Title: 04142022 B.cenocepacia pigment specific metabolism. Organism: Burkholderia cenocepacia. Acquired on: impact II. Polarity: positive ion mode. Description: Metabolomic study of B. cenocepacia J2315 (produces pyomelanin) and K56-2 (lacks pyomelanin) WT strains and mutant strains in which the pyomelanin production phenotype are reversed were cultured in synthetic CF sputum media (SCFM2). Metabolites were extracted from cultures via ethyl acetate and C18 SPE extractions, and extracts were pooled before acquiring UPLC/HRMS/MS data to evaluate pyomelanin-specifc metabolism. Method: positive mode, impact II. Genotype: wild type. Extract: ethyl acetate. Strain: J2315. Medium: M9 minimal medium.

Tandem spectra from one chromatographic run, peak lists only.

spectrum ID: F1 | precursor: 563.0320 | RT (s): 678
mass,relative abundance
235.007,0.13
267.013,0.04
306.003,0.16
319.010,0.21
349.020,1.00
350.023,0.17
351.015,0.09
469.994,0.20
471.002,0.14
485.020,0.47
486.023,0.29
487.033,0.37
488.035,0.10
563.032,0.35

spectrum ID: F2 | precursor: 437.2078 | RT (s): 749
mass,relative abundance
131.037,0.04
149.022,0.07
160.990,0.03
167.996,0.04
177.001,0.05
186.007,0.10
195.012,0.26
204.018,0.16
204.981,0.12
217.053,0.10
222.991,0.14
235.063,0.12
241.003,0.13
242.071,0.05
251.075,0.08
253.074,0.10
261.042,0.22
262.048,0.04
265.074,0.05
270.101,0.07
271.087,0.08
279.054,0.23
279.107,0.20
280.058,0.03
283.085,0.03
297.064,0.33
298.069,0.05
298.132,0.20
307.138,0.69
308.141,0.05
315.076,0.07
316.146,0.05
335.118,0.04
353.126,0.09
409.182,0.06
437.208,1.00

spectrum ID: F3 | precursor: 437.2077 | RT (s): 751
mass,relative abundance
149.023,0.06
160.991,0.04
167.995,0.04
177.001,0.09
186.007,0.12
195.012,0.24
204.018,0.16
204.981,0.14
217.053,0.08
222.991,0.15
235.063,0.12
241.002,0.10
242.070,0.04
247.063,0.04
251.075,0.12
253.075,0.11
260.080,0.03
261.043,0.21
265.074,0.06
270.102,0.07
271.085,0.07
279.054,0.24
279.107,0.24
283.086,0.04
288.112,0.04
297.064,0.30
298.069,0.04
298.132,0.24
307.137,0.72
308.140,0.06
315.075,0.08
316.142,0.08
335.115,0.07
353.127,0.09
409.184,0.08
437.208,1.00

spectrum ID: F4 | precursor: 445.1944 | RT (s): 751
mass,relative abundance
105.033,0.31
149.023,0.37
164.962,0.10
180.958,0.07
182.974,0.06
192.959,0.08
193.994,0.14
194.972,0.05
203.000,0.18
210.969,0.08
220.954,0.12
222.023,0.13
231.029,0.08
238.964,0.14
250.056,0.43
259.061,0.18
277.090,0.05
278.087,0.59
279.091,0.08
287.092,0.07
295.026,0.08
305.123,0.05
306.118,1.00
307.122,0.14
316.122,0.05
324.979,0.11
335.094,0.08
342.990,0.07
351.089,0.16
381.041,0.06
413.030,0.06
443.043,0.06

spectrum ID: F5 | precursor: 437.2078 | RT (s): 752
mass,relative abundance
131.038,0.03
149.023,0.07
160.990,0.05
167.996,0.06
177.002,0.09
186.007,0.10
195.013,0.26
204.017,0.17
204.980,0.15
217.053,0.10
222.991,0.16
235.064,0.15
241.003,0.11
247.063,0.03
251.075,0.10
253.075,0.10
261.043,0.27
262.047,0.04
265.075,0.07
270.101,0.07
271.085,0.08
279.054,0.25
279.106,0.26
283.086,0.05
288.112,0.05
297.065,0.30
298.067,0.05
298.132,0.23
307.137,0.80
308.140,0.05
315.076,0.08
316.143,0.06
335.117,0.05
353.128,0.07
409.182,0.06
437.207,1.00

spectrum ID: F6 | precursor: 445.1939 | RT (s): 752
mass,relative abundance
105.033,0.30
149.022,0.36
164.962,0.12
180.957,0.06
192.959,0.07
193.993,0.13
197.081,0.07
202.998,0.19
210.968,0.08
220.954,0.15
222.023,0.17
231.031,0.11
238.964,0.11
241.050,0.06
250.055,0.46
259.061,0.10
278.087,0.79
283.026,0.07
287.092,0.09
295.029,0.07
305.121,0.06
306.118,1.00
307.120,0.10
316.123,0.06
317.012,0.06
324.978,0.16
335.092,0.09
351.088,0.15
381.041,0.06

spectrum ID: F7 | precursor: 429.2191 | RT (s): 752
mass,relative abundance
105.033,0.11
160.007,0.09
163.023,0.09
169.013,0.22
178.017,0.20
179.016,0.07
181.034,0.14
187.023,0.91
188.022,0.16
196.028,0.09
199.044,0.08
201.075,0.06
215.055,0.11
234.080,0.12
243.086,0.30
244.087,0.08
255.107,0.07
262.111,0.26
263.111,0.08
271.117,0.59
272.116,0.12
290.143,0.57
291.145,0.11
293.028,0.16
299.149,1.00
300.149,0.33
303.070,0.07
311.040,0.10
329.050,0.12
337.147,0.16
349.089,0.07
367.104,0.05
385.113,0.14
429.217,0.20

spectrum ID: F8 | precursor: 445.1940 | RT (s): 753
mass,relative abundance
105.033,0.37
106.037,0.07
149.023,0.53
164.963,0.22
180.960,0.11
182.974,0.06
184.988,0.10
192.958,0.10
193.993,0.18
194.973,0.09
197.080,0.20
202.999,0.26
210.967,0.10
220.953,0.23
221.960,0.07
222.025,0.14
227.971,0.07
228.978,0.07
231.031,0.14
238.963,0.20
250.056,0.51
251.036,0.07
259.061,0.20
278.087,0.61
283.026,0.06
295.027,0.08
305.121,0.06
306.119,1.00
307.120,0.15
317.008,0.05
324.978,0.15
335.094,0.13
342.992,0.10
351.088,0.20
381.042,0.08
413.035,0.07

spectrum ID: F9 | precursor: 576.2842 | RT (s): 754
mass,relative abundance
149.023,0.11
205.085,0.04
223.044,0.02
251.075,0.03
279.159,0.09
280.162,0.02
301.141,1.00
302.144,0.12
437.208,0.09
437.710,0.06

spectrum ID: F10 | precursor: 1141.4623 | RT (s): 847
mass,relative abundance
155.070,0.04
1141.466,1.00

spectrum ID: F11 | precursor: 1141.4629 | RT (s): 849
mass,relative abundance
1141.464,1.00

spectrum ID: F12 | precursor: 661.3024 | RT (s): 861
mass,relative abundance
455.135,0.22
456.138,0.03
605.238,0.14
661.302,1.00

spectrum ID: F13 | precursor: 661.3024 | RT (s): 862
mass,relative abundance
455.136,0.23
456.138,0.04
605.241,0.10
606.245,0.03
661.303,1.00

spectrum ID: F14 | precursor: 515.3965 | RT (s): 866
mass,relative abundance
95.085,0.04
112.028,1.00
121.033,0.23
131.000,0.08
223.049,0.28
231.144,0.25
295.195,0.06
313.204,0.06
331.218,0.05
350.257,0.77
350.759,0.33
351.260,0.09
387.241,0.07
465.971,0.07
515.395,0.18

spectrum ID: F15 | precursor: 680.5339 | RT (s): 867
mass,relative abundance
112.028,0.07
115.086,0.05
223.049,0.02
231.143,0.34
350.258,0.38
350.760,0.16
351.261,0.04
351.299,0.02
353.266,1.00
354.269,0.21
387.243,0.02
515.395,0.26
515.897,0.17
516.399,0.06

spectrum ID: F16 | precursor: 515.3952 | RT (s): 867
mass,relative abundance
112.028,1.00
121.033,0.19
131.000,0.06
223.049,0.32
231.143,0.23
295.195,0.07
313.204,0.06
331.217,0.06
350.258,0.65
350.760,0.36
351.263,0.07
465.971,0.07
515.396,0.24

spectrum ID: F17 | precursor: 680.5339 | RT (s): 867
mass,relative abundance
112.028,0.08
115.086,0.09
231.143,0.34
350.258,0.42
350.760,0.18
351.262,0.04
351.300,0.03
353.266,1.00
354.269,0.22
369.311,0.02
515.395,0.27
515.898,0.19
516.400,0.05
516.899,0.02

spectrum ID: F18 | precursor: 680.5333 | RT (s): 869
mass,relative abundance
112.028,0.09
115.086,0.18
133.096,0.02
223.050,0.02
231.143,0.31
232.145,0.02
350.258,0.40
350.759,0.17
351.258,0.05
351.299,0.06
352.285,0.03
353.266,1.00
354.270,0.21
369.312,0.06
387.240,0.02
515.396,0.29
515.898,0.19
516.399,0.05

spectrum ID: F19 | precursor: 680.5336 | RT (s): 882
mass,relative abundance
115.086,0.05
231.143,0.10
350.258,0.49
350.760,0.22
351.261,0.06
353.266,1.00
354.269,0.22
387.241,0.02
515.396,0.27
515.898,0.16
516.399,0.06

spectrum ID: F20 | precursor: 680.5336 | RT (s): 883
mass,relative abundance
115.086,0.05
231.143,0.10
350.258,0.50
350.760,0.22
351.261,0.05
353.266,1.00
354.270,0.22
387.242,0.02
515.396,0.24
515.898,0.15
516.399,0.05

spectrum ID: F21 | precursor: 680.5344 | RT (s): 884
mass,relative abundance
115.086,0.06
231.143,0.08
350.258,0.49
350.759,0.21
351.260,0.06
351.299,0.03
353.266,1.00
354.269,0.22
515.396,0.23
515.897,0.15
516.399,0.06

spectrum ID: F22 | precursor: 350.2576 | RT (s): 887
mass,relative abundance
95.085,0.15
112.028,0.17
131.001,0.34
149.012,0.15
231.144,0.14
239.237,0.15
295.193,0.13
313.203,0.13
313.272,0.24
331.217,0.19
335.294,0.13
350.257,1.00

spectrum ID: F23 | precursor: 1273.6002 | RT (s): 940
mass,relative abundance
581.242,0.14
582.246,0.04
637.305,1.00
638.309,0.34
639.312,0.07
1273.602,0.41

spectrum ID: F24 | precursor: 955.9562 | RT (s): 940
mass,relative abundance
525.181,0.03
581.243,0.32
582.247,0.10
583.251,0.02
637.305,1.00
638.308,0.38
639.313,0.08

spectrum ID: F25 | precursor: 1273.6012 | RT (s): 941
mass,relative abundance
581.243,0.14
582.247,0.04
637.306,1.00
638.309,0.33
639.312,0.07
1273.604,0.34

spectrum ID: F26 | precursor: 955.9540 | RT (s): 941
mass,relative abundance
525.180,0.03
581.243,0.32
582.247,0.10
583.249,0.02
637.305,1.00
638.309,0.35
639.313,0.08

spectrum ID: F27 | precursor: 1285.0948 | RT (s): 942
mass,relative abundance
581.244,0.11
582.250,0.04
637.306,1.00
638.309,0.37
639.312,0.09
651.567,0.06
654.330,0.04
659.288,0.54
660.291,0.16
661.295,0.05
966.444,0.10
966.945,0.12
967.446,0.06
1273.603,0.48
1274.605,0.35
1275.607,0.12
1276.608,0.04
1285.093,0.27

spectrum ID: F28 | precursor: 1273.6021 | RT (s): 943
mass,relative abundance
581.243,0.17
582.247,0.05
637.306,1.00
638.309,0.39
639.312,0.07
1273.602,0.29

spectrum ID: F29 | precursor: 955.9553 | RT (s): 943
mass,relative abundance
525.180,0.03
581.242,0.33
582.246,0.10
583.249,0.02
637.304,1.00
638.308,0.37
639.310,0.08

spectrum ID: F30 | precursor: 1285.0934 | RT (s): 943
mass,relative abundance
581.242,0.12
582.245,0.03
637.305,1.00
638.309,0.39
639.314,0.08
651.567,0.05
659.288,0.53
660.291,0.19
661.295,0.05
966.442,0.09
966.945,0.12
967.451,0.05
1273.600,0.42
1274.605,0.34
1275.610,0.12
1285.091,0.24
